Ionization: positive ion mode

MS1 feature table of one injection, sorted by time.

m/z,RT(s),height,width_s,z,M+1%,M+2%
520.499,910,2.8e1,4,-,-,-
114.017,910,2.8e1,22,-,-,-
110.023,910,2.7e1,10,-,-,-
100.960,910,2.7e1,14,-,-,-
549.533,910,2.6e1,6,-,-,-
103.957,910,1.5e1,3,-,-,-
508.282,910,1.2e1,4,-,-,-
636.651,910,3.1e1,3,-,-,-
622.632,910,3.0e1,9,-,-,-
453.792,910,2.3e1,14,-,-,-
535.507,910,1.8e1,3,-,-,-
147.953,910,1.3e1,5,-,-,-
566.567,911,4.5e1,4,-,-,-
608.602,911,3.0e1,3,-,-,-
575.534,911,1.9e1,3,-,-,-
603.575,911,1.6e1,8,-,-,-
483.480,911,1.3e1,4,-,-,-
494.827,911,1.3e1,5,-,-,-
138.982,911,3.6e1,22,-,-,-
550.534,911,3.5e1,3,-,-,-
110.021,911,2.6e1,17,-,-,-
619.614,911,2.0e1,6,-,-,-
558.516,911,1.9e1,3,-,-,-
591.580,911,1.8e1,9,-,-,-
492.461,912,2.0e1,6,-,-,-
715.197,912,1.9e1,8,-,-,-
605.597,912,1.8e1,3,-,-,-
102.130,912,1.7e1,4,-,-,-
600.545,912,1.9e1,5,-,-,-
480.466,912,1.7e1,3,-,-,-
102.510,912,1.5e1,5,-,-,-
639.138,912,1.4e1,4,-,-,-
684.643,912,1.4e1,5,-,-,-
696.643,912,1.2e1,5,-,-,-
171.151,912,9.1e0,9,-,-,-
186.986,913,4.4e1,19,-,-,-
580.583,913,4.3e1,7,-,-,-
447.263,913,3.5e1,9,-,-,-
638.651,913,2.0e1,5,-,-,-
185.991,913,1.5e1,4,-,-,-
533.478,913,1.5e1,4,-,-,-
154.970,913,1.0e1,5,-,-,-
568.581,913,3.7e1,5,-,-,-
496.490,913,2.6e1,4,-,-,-
532.486,913,2.5e1,5,-,-,-
484.487,913,2.2e1,9,-,-,-
156.993,913,2.1e1,6,-,-,-
518.478,913,1.8e1,4,-,-,-
507.271,914,4.4e1,11,-,-,-
645.622,914,1.4e1,4,-,-,-
714.680,914,1.1e1,5,-,-,-
626.676,914,9.1e0,4,-,-,-
524.519,914,3.9e1,3,-,-,-
578.576,914,3.8e1,6,-,-,-
313.917,914,1.7e1,6,-,-,-
564.561,915,4.9e1,3,1,50,-
165.996,915,3.8e1,14,-,-,-
453.790,915,2.3e1,6,-,-,-
605.579,915,1.8e1,6,-,-,-
493.461,915,1.2e1,7,-,-,-
449.271,915,1.2e1,3,-,-,-
582.595,915,3.1e1,3,-,-,-
664.685,915,1.9e1,9,-,-,-
241.894,915,1.7e1,9,-,-,-
101.967,915,1.5e1,5,-,-,-
110.948,915,7.5e0,5,-,-,-
476.432,915,7.1e0,6,-,-,-
588.556,916,3.2e1,12,-,-,-
131.535,916,8.1e0,7,-,-,-
510.509,916,4.2e1,6,-,-,-
608.621,916,3.8e1,4,-,-,-
566.571,916,3.6e1,4,-,-,-
574.541,916,3.1e1,6,-,-,-
507.474,916,1.6e1,6,-,-,-
625.652,916,1.6e1,5,-,-,-
636.643,917,3.9e1,6,-,-,-
554.560,917,3.7e1,7,-,-,-
630.602,917,2.3e1,12,1,48,-
680.601,917,7.1e0,4,-,-,-
606.601,917,3.5e1,14,-,-,-
482.472,917,2.1e1,5,-,-,-
147.944,917,1.3e1,5,-,-,-
101.509,918,4.7e1,39,-,-,-
715.208,918,2.1e1,6,-,-,-
644.610,918,2.0e1,4,-,-,-
672.659,918,1.9e1,10,-,-,-
285.914,918,1.2e1,3,-,-,-
146.984,918,3.4e1,12,-,-,-
648.653,918,3.3e1,6,-,-,-
633.615,918,2.2e1,7,-,-,-
595.596,918,1.7e1,3,-,-,-
102.129,918,1.6e1,3,-,-,-
533.492,918,1.4e1,6,-,-,-
573.527,918,1.2e1,5,-,-,-
112.572,918,1.1e1,6,-,-,-
215.898,918,1.0e1,4,-,-,-
564.551,919,4.8e1,4,-,-,-
562.545,919,4.1e1,15,-,-,-
465.270,919,2.6e1,5,-,-,-
593.597,919,2.6e1,5,-,-,-
525.526,919,2.4e1,4,-,-,-
464.436,919,1.4e1,6,-,-,-
508.498,919,3.6e1,3,-,-,-
467.280,919,1.2e1,4,-,-,-
311.270,919,9.1e0,4,-,-,-
522.506,920,4.4e1,12,-,-,-
574.528,920,3.2e1,4,-,-,-
621.633,920,2.0e1,8,-,-,-
101.964,920,1.8e1,4,-,-,-
102.510,920,1.5e1,10,-,-,-
113.521,920,1.5e1,3,-,-,-
547.494,920,1.4e1,5,-,-,-
223.994,920,4.4e1,21,-,-,-
604.581,920,4.0e1,16,-,-,-
498.498,920,2.3e1,5,-,-,-
600.561,920,2.0e1,3,-,-,-
615.580,920,1.8e1,4,-,-,-
671.634,920,1.1e1,5,-,-,-
534.511,921,4.8e1,29,-,-,-
115.968,921,4.5e1,19,-,-,-
546.505,921,3.1e1,9,-,-,-
494.475,921,2.8e1,10,-,-,-
520.498,921,2.7e1,7,-,-,-
537.527,921,2.7e1,8,-,-,-
470.478,921,1.8e1,4,-,-,-
156.995,921,1.7e1,4,-,-,-
569.601,921,1.6e1,3,-,-,-
246.887,921,1.5e1,9,-,-,-
590.567,921,3.9e1,4,1,55,-
577.558,921,2.9e1,14,-,-,-
617.591,921,2.1e1,2,-,-,-
659.647,921,1.7e1,10,-,-,-
645.619,921,1.5e1,3,-,-,-
928.259,921,1.3e1,7,-,-,-
185.989,921,1.1e1,9,-,-,-
590.581,922,3.6e1,10,-,-,-
676.664,922,2.6e1,5,-,-,-
100.962,922,2.2e1,5,-,-,-
561.528,922,2.1e1,6,-,-,-
286.916,922,2.0e1,7,-,-,-
466.448,922,1.6e1,3,-,-,-
685.641,922,1.3e1,5,-,-,-
508.492,922,3.4e1,4,-,-,-
560.525,922,3.3e1,5,-,-,-
688.656,922,2.1e1,5,-,-,-
500.520,922,1.6e1,3,-,-,-
719.697,922,1.3e1,4,-,-,-
154.977,922,1.0e1,6,-,-,-
109.520,922,8.1e0,3,-,-,-
472.490,922,7.1e0,6,-,-,-
594.610,923,3.7e1,4,-,-,-
138.985,923,3.0e1,4,-,-,-
146.987,923,2.8e1,5,-,-,-
667.658,923,2.1e1,3,-,-,-
583.597,923,1.9e1,6,-,-,-
112.833,923,5.1e0,3,-,-,-
136.027,923,2.2e1,13,-,-,-
465.271,924,2.6e1,3,-,-,-
244.890,924,2.1e1,12,-,-,-
149.029,924,7.1e0,3,-,-,-
606.606,924,4.5e1,7,-,-,-
548.533,924,3.9e1,4,-,-,-
617.583,924,2.4e1,4,-,-,-
492.459,924,2.0e1,4,-,-,-
530.492,924,1.3e1,4,-,-,-
485.500,924,1.2e1,3,-,-,-
580.584,925,4.8e1,7,-,-,-
661.654,925,2.4e1,7,-,-,-
572.521,925,2.2e1,18,-,-,-
156.991,925,1.8e1,6,-,-,-
625.651,925,1.3e1,5,-,-,-
157.088,925,9.1e0,4,-,-,-
582.596,925,3.3e1,4,-,-,-
520.499,925,2.9e1,5,-,-,-
630.601,925,2.8e1,6,-,-,-
532.483,925,2.2e1,6,-,-,-
656.613,925,1.6e1,4,-,-,-
456.463,925,1.1e1,6,-,-,-
284.916,926,4.0e1,6,-,-,-
555.572,926,2.3e1,5,-,-,-
453.793,926,2.0e1,7,-,-,-
464.431,926,1.7e1,3,-,-,-
702.698,926,1.7e1,3,-,-,-
653.672,926,1.4e1,4,-,-,-
623.641,926,2.5e1,4,-,-,-
505.261,926,2.4e1,8,-,-,-
556.586,926,2.1e1,8,-,-,-
523.513,926,2.1e1,5,-,-,-
587.541,926,1.8e1,2,-,-,-
573.528,926,1.7e1,6,-,-,-
602.567,927,3.4e1,15,-,-,-
560.516,927,3.0e1,4,-,-,-
585.508,927,1.6e1,4,-,-,-
497.490,927,1.5e1,5,-,-,-
472.496,927,7.1e0,4,-,-,-
171.154,927,5.1e0,3,-,-,-
256.917,927,2.5e1,5,-,-,-
541.207,927,1.7e1,6,-,-,-
157.092,927,9.1e0,4,-,-,-
526.541,928,4.0e1,24,-,-,-
